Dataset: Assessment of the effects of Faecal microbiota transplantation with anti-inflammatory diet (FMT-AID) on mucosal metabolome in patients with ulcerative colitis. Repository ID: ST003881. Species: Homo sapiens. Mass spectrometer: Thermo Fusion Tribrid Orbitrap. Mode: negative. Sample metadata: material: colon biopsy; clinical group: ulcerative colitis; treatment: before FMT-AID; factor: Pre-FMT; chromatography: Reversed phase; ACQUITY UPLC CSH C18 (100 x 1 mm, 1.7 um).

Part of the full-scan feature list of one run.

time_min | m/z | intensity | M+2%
12.48 | 221.0104 | 7.1e3 | -
12.51 | 289.9341 | 1.8e4 | -
12.51 | 136.9644 | 1.6e4 | -
12.51 | 91.0137 | 1.6e4 | -
12.51 | 279.8667 | 1.4e4 | -
12.51 | 329.8492 | 1.1e4 | -
12.51 | 213.8799 | 8.4e3 | -
12.51 | 323.0288 | 8.0e3 | -
12.51 | 143.9351 | 7.6e3 | -
12.51 | 157.8628 | 6.5e3 | -
12.54 | 94.9249 | 1.7e4 | -
12.54 | 438.5667 | 1.0e4 | -
12.54 | 207.0147 | 9.5e3 | -
12.54 | 271.8350 | 9.2e3 | -
12.54 | 136.9322 | 8.7e3 | -
12.57 | 219.8454 | 5.8e4 | -
12.57 | 92.9278 | 2.8e4 | -
12.57 | 233.8611 | 1.4e4 | -
12.57 | 257.0070 | 1.2e4 | -
12.57 | 171.8318 | 1.2e4 | -
12.57 | 135.8947 | 1.2e4 | -
12.57 | 281.8636 | 1.0e4 | -
12.57 | 181.9175 | 6.6e3 | -
12.60 | 136.8916 | 3.5e4 | -
12.60 | 134.8659 | 2.8e4 | -
12.60 | 136.8630 | 2.2e4 | -
12.60 | 154.8984 | 1.5e4 | -
12.60 | 784.1500 | 5.9e3 | -
12.63 | 211.9181 | 5.9e4 | -
12.63 | 201.8892 | 2.9e4 | -
12.63 | 219.9516 | 2.9e4 | -
12.63 | 126.8809 | 9.5e3 | -
12.63 | 269.8380 | 8.9e3 | -
12.63 | 222.8860 | 7.6e3 | -
12.63 | 115.9226 | 6.6e3 | -
12.66 | 257.8193 | 5.8e4 | -
12.66 | 317.8305 | 2.3e4 | -
12.66 | 259.8163 | 2.1e4 | -
12.66 | 121.9045 | 1.1e4 | -
12.66 | 136.9097 | 9.1e3 | -
12.66 | 172.0614 | 7.1e3 | -
12.69 | 265.8510 | 7.8e4 | -
12.69 | 132.8677 | 7.4e4 | -
12.69 | 315.8334 | 3.1e4 | -
12.69 | 162.8390 | 3.0e4 | -
12.69 | 203.8863 | 2.1e4 | -
12.69 | 547.9575 | 1.8e4 | -
12.69 | 164.8361 | 1.2e4 | -
12.69 | 269.8452 | 1.1e4 | -
12.69 | 375.8443 | 8.5e3 | -
12.69 | 211.0976 | 7.2e3 | -
12.69 | 182.8966 | 7.1e3 | -
12.72 | 255.8222 | 6.2e4 | -
12.72 | 163.8973 | 4.6e4 | -
12.72 | 169.8335 | 2.6e4 | -
12.72 | 174.8871 | 2.4e4 | -
12.72 | 170.8708 | 1.7e4 | -
12.72 | 223.8396 | 9.1e3 | -
12.72 | 223.9511 | 8.7e3 | -
12.72 | 166.0590 | 7.4e3 | -
12.75 | 217.8656 | 4.3e4 | -
12.75 | 167.8366 | 3.2e4 | -
12.75 | 125.8730 | 2.1e4 | -
12.75 | 112.9991 | 1.7e4 | -
12.75 | 281.8544 | 8.5e3 | -
12.75 | 466.0752 | 6.6e3 | -
12.75 | 267.0724 | 6.4e3 | -
12.78 | 205.8397 | 5.3e4 | -
12.78 | 119.9074 | 3.0e4 | -
12.78 | 193.9519 | 2.3e4 | -
12.78 | 187.8738 | 1.5e4 | -
12.78 | 127.8701 | 1.3e4 | -
12.78 | 155.8655 | 1.2e4 | -
12.78 | 176.8842 | 9.3e3 | -
12.78 | 164.8972 | 6.7e3 | -
12.81 | 207.8368 | 5.0e4 | -
12.81 | 134.8647 | 4.2e4 | -
12.81 | 136.8630 | 2.0e4 | -
12.81 | 171.8318 | 1.3e4 | -
12.81 | 628.0702 | 1.0e4 | -
12.81 | 146.9829 | 9.7e3 | -
12.81 | 458.0778 | 9.0e3 | -
12.81 | 223.8488 | 6.6e3 | -
12.84 | 267.8481 | 5.3e4 | -
12.84 | 221.8425 | 4.3e4 | -
12.84 | 91.0128 | 4.2e4 | -
12.84 | 209.8338 | 1.7e4 | -
12.84 | 165.8943 | 1.7e4 | -
12.84 | 153.8685 | 1.4e4 | -
12.84 | 116.9311 | 1.4e4 | -
12.84 | 189.8707 | 1.2e4 | -
12.84 | 174.9605 | 8.7e3 | -
12.84 | 195.8109 | 8.4e3 | -
12.84 | 164.0716 | 7.1e3 | -
12.87 | 215.8685 | 7.2e4 | -
12.87 | 160.8419 | 3.0e4 | -
12.87 | 324.5293 | 1.8e4 | -
12.87 | 185.8751 | 1.0e4 | -
12.87 | 197.8079 | 1.0e4 | -
12.87 | 219.8627 | 9.7e3 | -
12.87 | 137.8989 | 9.1e3 | -
12.87 | 305.0182 | 8.8e3 | -
12.87 | 221.8518 | 7.2e3 | -
12.87 | 195.0510 | 7.2e3 | -
12.87 | 365.8493 | 7.1e3 | -
12.87 | 118.0508 | 6.9e3 | -
12.93 | 143.9352 | 1.2e4 | -
12.93 | 174.8290 | 9.2e3 | -
12.93 | 171.8319 | 8.9e3 | -
12.93 | 231.8807 | 8.6e3 | -
12.93 | 173.1183 | 8.5e3 | -
12.95 | 477.5657 | 7.4e3 | -
12.95 | 88.0119 | 6.4e3 | -
12.98 | 146.9232 | 3.2e4 | -
12.98 | 113.0606 | 6.8e3 | -
12.98 | 255.2331 | 5.5e3 | -
13.01 | 90.9939 | 4.4e4 | -
13.01 | 112.9991 | 1.9e4 | -
13.01 | 112.9720 | 9.5e3 | -
13.01 | 257.9191 | 6.5e3 | -
13.04 | 180.8996 | 2.3e4 | -
13.04 | 297.8619 | 8.8e3 | -
13.04 | 607.0780 | 7.8e3 | -
13.04 | 183.0662 | 6.1e3 | -
13.07 | 143.9352 | 1.2e4 | -
13.07 | 200.0564 | 5.7e3 | -
13.10 | 223.9021 | 5.5e3 | -
13.13 | 627.1226 | 8.3e3 | -
13.13 | 223.0460 | 6.2e3 | -
13.16 | 393.8498 | 9.0e3 | -
13.16 | 112.9719 | 7.6e3 | -
13.19 | 91.0130 | 3.8e4 | -
13.19 | 116.9309 | 1.1e4 | -
13.19 | 154.9186 | 8.2e3 | -
13.19 | 223.8395 | 6.2e3 | -
13.19 | 511.8528 | 5.6e3 | -
13.22 | 284.9913 | 9.0e3 | -
13.22 | 338.8745 | 7.0e3 | -
13.22 | 379.0505 | 5.3e3 | -
13.22 | 205.9328 | 4.8e3 | -
13.25 | 173.5398 | 9.6e3 | -
13.25 | 497.5689 | 8.7e3 | -
13.25 | 588.0753 | 6.4e3 | -
13.28 | 91.0128 | 4.8e4 | -
13.28 | 91.0055 | 3.7e4 | -
13.31 | 109.0293 | 6.5e3 | -
13.31 | 153.0556 | 5.3e3 | -
13.37 | 148.9389 | 6.9e3 | -
13.37 | 146.9319 | 5.5e3 | -
13.37 | 238.8707 | 5.5e3 | -
13.40 | 174.9604 | 7.5e3 | -
13.43 | 105.0190 | 1.1e4 | -
13.43 | 111.0450 | 6.8e3 | -
13.52 | 90.9940 | 4.5e4 | -
13.52 | 112.9990 | 2.1e4 | -
13.52 | 84.9905 | 5.5e3 | -
13.55 | 91.2349 | 9.7e3 | -
13.55 | 90.7730 | 8.8e3 | -
13.55 | 197.0819 | 6.0e3 | -
13.55 | 170.9442 | 4.7e3 | -
13.58 | 90.9948 | 2.6e4 | -
13.58 | 167.0349 | 6.7e3 | -
13.61 | 158.9409 | 5.0e3 | -
13.61 | 338.8746 | 4.4e3 | -
13.64 | 154.9749 | 1.4e4 | -
13.64 | 204.9567 | 6.3e3 | -
13.64 | 240.0807 | 5.6e3 | -
13.67 | 588.0753 | 7.4e3 | -
13.70 | 211.9082 | 7.0e3 | -
13.70 | 327.9213 | 6.2e3 | -
13.70 | 133.0141 | 5.6e3 | -
13.70 | 163.0611 | 4.9e3 | -
13.73 | 91.0125 | 3.2e4 | -
13.73 | 248.9095 | 6.5e3 | -
13.73 | 202.9133 | 5.7e3 | -
13.73 | 197.0819 | 5.3e3 | -
13.76 | 141.0304 | 5.4e3 | -
13.79 | 105.0191 | 1.6e4 | -
13.79 | 570.8471 | 6.0e3 | -
13.79 | 458.8616 | 4.3e3 | -
13.82 | 228.1242 | 5.5e3 | -
13.91 | 112.9990 | 2.2e4 | -
